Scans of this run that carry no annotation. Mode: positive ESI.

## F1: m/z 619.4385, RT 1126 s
strong (>30%): 619.435
medium (5-30%): 80.946 90.976 127.148 198.127 214.915 224.946 242.930 252.102 262.163 265.189 272.877 293.176 299.256 336.270 358.958 386.847 549.313

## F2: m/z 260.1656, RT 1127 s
strong (>30%): 146.060 260.163
medium (5-30%): 78.045 130.067 133.054 147.068 171.033 174.054 175.064 187.056 188.072 218.925 219.097 251.144

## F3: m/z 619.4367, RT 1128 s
strong (>30%): 619.434
medium (5-30%): 80.948 123.011 142.940 146.059 165.118 168.081 201.147 213.107 245.062 271.933 280.890 324.087 363.924 553.181 555.264 575.183 580.487

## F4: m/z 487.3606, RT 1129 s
strong (>30%): 487.359
medium (5-30%): 58.073 81.018 90.980 156.953 165.110 239.238 314.279
weak (<5%): 57.031 94.028 155.013 216.921 257.248 290.920

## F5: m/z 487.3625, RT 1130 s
strong (>30%): 487.362
medium (5-30%): 57.069 67.057 90.975 98.990 156.956 158.964 163.140 198.101 206.903 216.924 226.963 257.244 284.908 284.996 313.280 314.276 321.235

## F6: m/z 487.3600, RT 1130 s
strong (>30%): 487.362
medium (5-30%): 55.054 62.980 71.085 90.975 98.984 106.064 122.059 156.955 194.113 224.940 226.949 284.911 299.107 313.285
weak (<5%): 195.117 216.924 315.275

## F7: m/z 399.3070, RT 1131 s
strong (>30%): 399.309
medium (5-30%): 96.990 105.044 136.073 156.955 204.957 211.947 368.170

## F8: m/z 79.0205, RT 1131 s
strong (>30%): 63.997 79.021
medium (5-30%): 46.994 48.973 60.481 61.010 62.017 62.990 68.994 77.038
weak (<5%): 47.075

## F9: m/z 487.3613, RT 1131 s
strong (>30%): 487.362
medium (5-30%): 81.019 90.978 155.011 156.014 156.956 158.966 165.110 181.083 183.040 194.113 199.202 224.943 226.950 236.987 307.243 314.275
weak (<5%): 173.024

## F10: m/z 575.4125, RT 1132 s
strong (>30%): 575.413
medium (5-30%): 55.046 59.048 92.980 174.942 184.107 186.127 216.924 288.115 303.085 327.837 347.259 448.382 486.300 519.258 573.520

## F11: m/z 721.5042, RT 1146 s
strong (>30%): 721.506
medium (5-30%): 95.085 97.089 106.954 118.971 156.955 158.965 237.226 242.928 243.179 243.744 244.890 330.940 364.963 533.821 549.486 578.519
weak (<5%): 93.090

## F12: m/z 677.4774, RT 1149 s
strong (>30%): 677.479
medium (5-30%): 64.977 88.979 90.978 96.921 128.953 132.992 140.963 242.926 278.878 279.131 287.256 288.927 348.991 407.142 423.887 481.254 638.332

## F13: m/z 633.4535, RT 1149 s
strong (>30%): 226.952 633.454
medium (5-30%): 90.977 156.955 158.964 224.940 307.153
weak (<5%): 181.102 254.192 259.907 266.871 294.938 298.137 305.205 334.230 362.933 490.158 546.250

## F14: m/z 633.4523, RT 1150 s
strong (>30%): 633.452
medium (5-30%): 90.977 158.965 226.952
weak (<5%): 84.016 100.075 183.179 192.096 203.106 227.959 262.911 292.958 307.116 360.935 444.831 451.171 465.287 631.600

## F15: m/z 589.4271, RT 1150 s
strong (>30%): 589.426
medium (5-30%): 132.987 194.121 504.383
weak (<5%): 158.964 242.942 263.174 318.902 318.953 393.947 418.340 432.881 587.511 587.546

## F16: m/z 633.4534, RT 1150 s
strong (>30%): 226.952 633.450
medium (5-30%): 59.048 90.976 148.961 158.964
weak (<5%): 62.982 83.086 156.957 175.137 224.944 256.204 292.934 295.938 360.140 362.937 507.681 575.319

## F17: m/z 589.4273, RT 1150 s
strong (>30%): 589.425
weak (<5%): 80.946 111.040 156.955 167.086 216.916 252.173 282.219 330.188 366.911 490.442 496.290 513.320 542.247 543.381 560.309 587.379 587.548

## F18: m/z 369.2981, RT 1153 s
strong (>30%): 369.298
medium (5-30%): 96.993 118.032 123.041 166.068 186.918 210.090 212.144 223.093 295.154 325.653
weak (<5%): 172.120 256.266 259.134

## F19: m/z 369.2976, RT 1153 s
strong (>30%): 369.298
medium (5-30%): 96.993 106.951 149.020 154.066 155.068 158.094 176.065 210.086
weak (<5%): 77.005 198.129 294.122 295.196 311.023 350.275 353.172

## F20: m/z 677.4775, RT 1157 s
strong (>30%): 677.476
medium (5-30%): 81.019 141.065 200.955 209.083 216.927 675.426
weak (<5%): 90.976 156.951 158.964 165.088 177.109 239.236 255.103 265.963 341.086 394.242 608.609

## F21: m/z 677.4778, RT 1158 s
strong (>30%): 677.476
medium (5-30%): 45.032 90.976 95.084 194.113 200.954 226.954
weak (<5%): 80.949 94.024 109.101 111.122 135.006 164.921 177.109 181.022 332.146 364.829 667.408

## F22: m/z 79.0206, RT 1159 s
strong (>30%): 63.997 79.020
medium (5-30%): 46.994 62.018

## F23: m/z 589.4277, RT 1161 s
strong (>30%): 589.428
medium (5-30%): 109.101 139.115 247.759
weak (<5%): 81.068 90.976 106.072 144.927 164.923 192.926 216.174 216.919 226.948 270.978 308.114 388.865 489.252 587.531

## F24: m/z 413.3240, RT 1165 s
strong (>30%): 413.325
medium (5-30%): 82.943 90.977 144.931 150.091 184.982 216.920 273.027
weak (<5%): 105.068 109.100 170.948 194.082 217.103 222.059 223.906 241.104 307.270 354.314

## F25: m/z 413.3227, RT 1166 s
strong (>30%): 413.324
medium (5-30%): 80.948 90.976 142.079 149.135 208.947 278.875 361.865
weak (<5%): 82.944 107.085 197.991 209.948 210.082 217.111 220.934 280.015 343.172 344.699

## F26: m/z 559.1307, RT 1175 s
strong (>30%): 559.131
medium (5-30%): 59.047 64.977 82.941 126.973 158.097 158.967 185.080 200.950 212.146 226.954 499.258 557.487
weak (<5%): 80.947 214.158 227.949 358.068 542.415

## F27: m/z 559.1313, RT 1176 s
strong (>30%): 559.131
weak (<5%): 82.944 97.008 159.969 177.088 189.104 205.085 209.036 218.922 223.063 224.069 226.096 226.949 233.916 355.156 376.897 488.867 530.281

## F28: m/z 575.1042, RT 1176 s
strong (>30%): 69.069 96.919 111.082 144.931 210.053 216.923 225.146 240.919 276.138 279.160 291.190 303.057 413.100 418.815 434.252 459.236 547.508 559.360

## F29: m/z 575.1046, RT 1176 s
strong (>30%): 71.085 85.029 98.918 106.950 156.961 219.219 322.938 377.304 414.318 452.814 516.361 568.332 575.106
medium (5-30%): 135.004 232.896 232.909 234.897 400.870

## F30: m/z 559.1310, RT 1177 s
strong (>30%): 559.131
weak (<5%): 69.071 73.047 90.976 149.046 156.955 173.121 175.077 191.003 208.112 217.931 218.922 226.953 227.960 357.072 388.112 481.357 506.418

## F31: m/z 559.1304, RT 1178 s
strong (>30%): 559.131
weak (<5%): 75.043 90.975 101.060 158.965 216.927 225.080 226.950 228.173 282.052 297.077 357.063 358.072 388.297 465.223 538.872 540.749 545.375

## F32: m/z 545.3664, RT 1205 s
strong (>30%): 545.365
medium (5-30%): 62.980 67.017 80.947 142.940 145.959 189.050 204.928 222.108 223.132 238.972 284.993 300.908 341.049 380.318 388.199 487.275 543.460

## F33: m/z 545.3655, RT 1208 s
strong (>30%): 545.367
medium (5-30%): 80.947 81.017 106.951 199.145 226.961 277.931 332.235 344.843 361.250 384.834 411.101
weak (<5%): 185.999 216.920 282.896 371.253 479.308 542.281

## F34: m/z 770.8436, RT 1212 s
strong (>30%): 90.977 158.964 179.001 195.003 226.952
medium (5-30%): 85.996 144.930 156.954 164.983 180.988 181.003 216.923 244.890 294.930 362.928 430.915 580.396 608.811

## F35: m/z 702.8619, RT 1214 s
strong (>30%): 90.977 226.952
medium (5-30%): 82.944 158.964 224.864 227.954 242.940 244.895 292.930 294.941 318.849 348.892 375.319 506.141 531.881 670.948
weak (<5%): 312.271 430.909

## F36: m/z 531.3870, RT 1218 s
strong (>30%): 531.388
medium (5-30%): 90.979 107.072 144.930 158.096 158.964 174.123 232.095 232.897 266.188 277.144 340.067 474.282 529.416
weak (<5%): 529.463

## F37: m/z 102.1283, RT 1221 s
strong (>30%): 102.128
medium (5-30%): 58.066 59.059 74.095

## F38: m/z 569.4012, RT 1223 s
strong (>30%): 569.401
medium (5-30%): 45.032 89.059 90.978 226.952
weak (<5%): 158.096 175.040 194.113 200.137 204.083 205.044 228.171 232.091 288.922 376.982 519.278 567.388 567.568

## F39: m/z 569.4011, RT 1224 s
strong (>30%): 569.403
medium (5-30%): 79.057 80.946 89.059 90.977 158.965 162.051 177.111 178.916 230.189 260.233 269.252 283.173 299.008 467.294 567.334
weak (<5%): 121.968 195.121

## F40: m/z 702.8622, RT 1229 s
strong (>30%): 90.977 226.952
medium (5-30%): 73.027 73.063 95.088 109.099 156.954 158.965 171.147 184.923 292.910 292.928 294.940 304.163 362.927 546.272 700.670 700.983

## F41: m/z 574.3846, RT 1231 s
strong (>30%): 574.387
medium (5-30%): 62.983 96.921 156.958 174.936 226.951 234.904 235.121 243.064 244.893 355.232 375.253 572.522
weak (<5%): 214.158 346.789 371.033 421.864 557.257

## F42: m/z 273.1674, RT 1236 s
strong (>30%): 273.167
medium (5-30%): 55.053 98.104 118.970 138.051 146.061 186.058 221.152 258.126

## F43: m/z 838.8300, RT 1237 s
strong (>30%): 90.977 226.952
medium (5-30%): 92.981 144.931 156.956 158.963 194.996 228.953 261.081 292.928 297.358 306.216 360.908 362.926 392.818 430.914 500.929 793.519

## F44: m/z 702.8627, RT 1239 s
strong (>30%): 226.951
medium (5-30%): 55.054 90.976 156.955 158.964 224.940 292.930 362.928 388.813
weak (<5%): 65.000 160.110 170.973 232.093 294.939 430.912 480.362 544.484 624.811

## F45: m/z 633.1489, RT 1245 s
strong (>30%): 226.952 633.148
medium (5-30%): 90.977 156.955 158.966 292.927
weak (<5%): 74.051 81.031 91.980 165.118 210.111 224.942 269.003 280.969 294.936 352.247 381.244 631.520

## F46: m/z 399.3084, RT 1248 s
strong (>30%): 399.308
medium (5-30%): 81.070 94.029 110.052 123.064 147.105 164.923 169.089 194.104 195.139 198.127 215.033 236.125 353.176 357.267

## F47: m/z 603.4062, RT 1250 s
strong (>30%): 603.408
medium (5-30%): 89.059 128.955 134.095 142.938 155.070 175.035 184.082 194.167 218.920 329.322 330.919 574.326
weak (<5%): 96.922 156.955 158.964 226.950 601.554

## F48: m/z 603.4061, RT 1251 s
strong (>30%): 603.407
medium (5-30%): 80.947 99.089 173.121 180.114
weak (<5%): 90.976 122.924 135.004 156.961 165.110 263.951 265.110 430.914 432.879 548.267 566.876 570.858 601.554

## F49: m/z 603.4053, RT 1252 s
strong (>30%): 603.407
medium (5-30%): 60.043 158.965
weak (<5%): 80.947 82.944 90.977 106.951 155.066 226.955 242.926 272.130 311.145 330.910 345.901 432.846 464.101 503.304 563.368

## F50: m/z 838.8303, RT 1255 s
strong (>30%): 90.976 226.951
medium (5-30%): 64.977 156.955 158.963 168.003 242.925 292.931 294.938 295.092 311.007 353.869 360.914 362.930 428.905 430.912 487.825 573.842

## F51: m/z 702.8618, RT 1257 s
strong (>30%): 90.977 226.952
medium (5-30%): 156.954 157.104 158.965 292.932 362.926 364.927
weak (<5%): 106.951 158.019 158.095 162.051 164.953 296.942 361.194 404.915 423.384 700.485

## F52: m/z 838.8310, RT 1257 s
strong (>30%): 90.977 156.953 158.964 226.952 362.928
medium (5-30%): 98.920 143.989 162.938 189.048 224.942 292.931 294.938 360.914 405.155 428.899 430.909 430.921 431.914

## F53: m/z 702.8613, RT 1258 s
strong (>30%): 90.976 226.951
medium (5-30%): 62.981 89.064 99.121 112.958 136.123 142.938 156.953 158.964 227.954 294.942 348.980 360.916 362.926 627.422 700.502 700.973

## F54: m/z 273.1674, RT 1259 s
strong (>30%): 273.167
medium (5-30%): 80.952 130.065 146.062 159.070 173.080 186.112

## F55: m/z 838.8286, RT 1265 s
strong (>30%): 90.976 226.951 362.925
medium (5-30%): 96.920 156.953 158.964 175.037 184.983 223.099 224.940 294.936 345.847 355.224 362.950 428.907 430.914 504.788 719.484

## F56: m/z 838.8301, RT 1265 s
strong (>30%): 90.977 156.954 226.952 362.926
medium (5-30%): 135.006 158.962 173.098 232.092 237.111 242.923 282.899 294.937 363.929 366.830 415.846 430.914 496.890 788.032

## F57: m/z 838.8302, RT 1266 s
strong (>30%): 90.977 156.954 158.964 226.952
medium (5-30%): 64.977 193.024 216.925 269.210 291.913 292.929 362.926 430.916 440.899 450.855 458.303 546.826 768.802 836.985

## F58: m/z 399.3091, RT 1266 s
strong (>30%): 399.308
medium (5-30%): 95.033 122.056 129.989 151.091 158.097 160.110 163.108 164.105 165.110 166.066 184.891 194.113 224.939 269.118 314.185 378.721
weak (<5%): 158.158

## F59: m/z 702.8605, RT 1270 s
strong (>30%): 90.977 226.951
medium (5-30%): 89.060 131.069 156.954 158.964 200.954 292.931 294.940 362.928 430.917
weak (<5%): 59.049 91.005 133.084 203.126 221.135 224.939 566.891

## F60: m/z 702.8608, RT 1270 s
strong (>30%): 90.977 226.951
medium (5-30%): 64.978 81.031 99.081 156.955 158.965 224.944 292.931 294.938 360.917 362.926
weak (<5%): 89.060 162.940 295.154 332.860 393.335 532.352

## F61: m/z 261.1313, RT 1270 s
strong (>30%): 118.064 130.066 146.061 147.067 175.065 261.132
medium (5-30%): 91.054 105.032 119.056 170.060 174.058 189.072 190.080 242.119

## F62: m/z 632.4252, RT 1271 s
strong (>30%): 90.977 226.952 632.427
medium (5-30%): 101.073 156.955 157.960 158.966 164.919 217.108 224.943 292.929 294.944 360.912 630.596
weak (<5%): 158.948 189.104 496.886 573.353

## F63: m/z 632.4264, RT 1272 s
strong (>30%): 226.951 632.427
medium (5-30%): 59.049 90.975 156.956 157.022 157.957 158.963 292.928 362.928 430.921 630.595
weak (<5%): 184.889 216.175 294.938 405.022 437.234 598.863

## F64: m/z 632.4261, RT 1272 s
strong (>30%): 226.952 632.426
medium (5-30%): 81.031 90.977 156.953 158.965 292.927 362.928 630.602
weak (<5%): 57.032 155.066 175.035 210.052 215.163 221.133 224.940 294.939 360.919

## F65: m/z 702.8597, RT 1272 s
strong (>30%): 90.977 226.952
medium (5-30%): 73.045 156.952 158.967 227.956 292.929 294.940 297.024 362.926
weak (<5%): 81.031 89.061 125.058 131.071 227.074 252.176 281.066 376.012

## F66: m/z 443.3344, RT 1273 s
strong (>30%): 443.336
medium (5-30%): 156.955 158.962 174.129 199.149 201.060 213.127 233.166 235.049 262.163 307.223 330.227 367.314 398.186
weak (<5%): 55.922 105.071 164.921 206.101

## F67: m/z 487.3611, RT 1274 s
strong (>30%): 487.363
medium (5-30%): 55.058 80.948 81.020 90.976 90.994 94.025 148.936 156.955 158.966 194.116 216.924 218.924 224.943 226.954 350.167 409.396 485.480

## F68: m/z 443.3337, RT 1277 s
strong (>30%): 443.334
medium (5-30%): 81.069 101.071 139.036 148.112 172.033 172.931 234.113 240.919 295.135 341.016
weak (<5%): 118.065 120.848 170.969 208.040 251.165

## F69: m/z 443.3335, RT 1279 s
strong (>30%): 443.334
medium (5-30%): 89.059 164.923 170.967 175.077 230.192
weak (<5%): 80.946 136.111 174.939 175.038 185.080 203.162 300.186

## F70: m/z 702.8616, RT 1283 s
strong (>30%): 90.977 226.952
medium (5-30%): 156.956 158.965 292.930
weak (<5%): 82.945 144.937 218.935 224.940 227.955 230.934 240.175 313.160 362.927 459.287 470.471 475.262 663.464

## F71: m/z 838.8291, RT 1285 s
strong (>30%): 90.977 158.965 226.951
medium (5-30%): 156.956 199.134 200.951 236.110 268.952 292.930 292.946 360.914 362.925 376.985 430.911 439.099 496.900 587.828
weak (<5%): 91.980

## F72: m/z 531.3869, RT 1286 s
strong (>30%): 90.977 531.386
medium (5-30%): 67.054 164.929 183.150 189.102 226.951 292.197 347.255 362.183 362.289 432.301 516.461
weak (<5%): 96.090 180.094 202.071 443.286 496.825

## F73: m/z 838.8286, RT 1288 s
strong (>30%): 90.976 156.955 158.964 226.952 292.928 362.927 430.916
medium (5-30%): 132.079 176.067 184.988 228.955 258.122 290.920 319.124 378.899 388.954 430.940 836.782

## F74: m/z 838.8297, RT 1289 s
strong (>30%): 90.976 226.951 362.925
medium (5-30%): 64.975 80.951 101.071 156.953 158.964 227.955 282.108 292.930 315.182 429.900 430.920 431.914 496.905 528.227 593.155

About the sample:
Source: Pseudomonas aeruginosa
Acquired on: timsTOF Pro
Material: bacterial cell pellet
Time: grown to OD600 about 2
Method: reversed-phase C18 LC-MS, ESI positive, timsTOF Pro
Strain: isolate F2165
Extract: methanol
Medium: LB medium
Study: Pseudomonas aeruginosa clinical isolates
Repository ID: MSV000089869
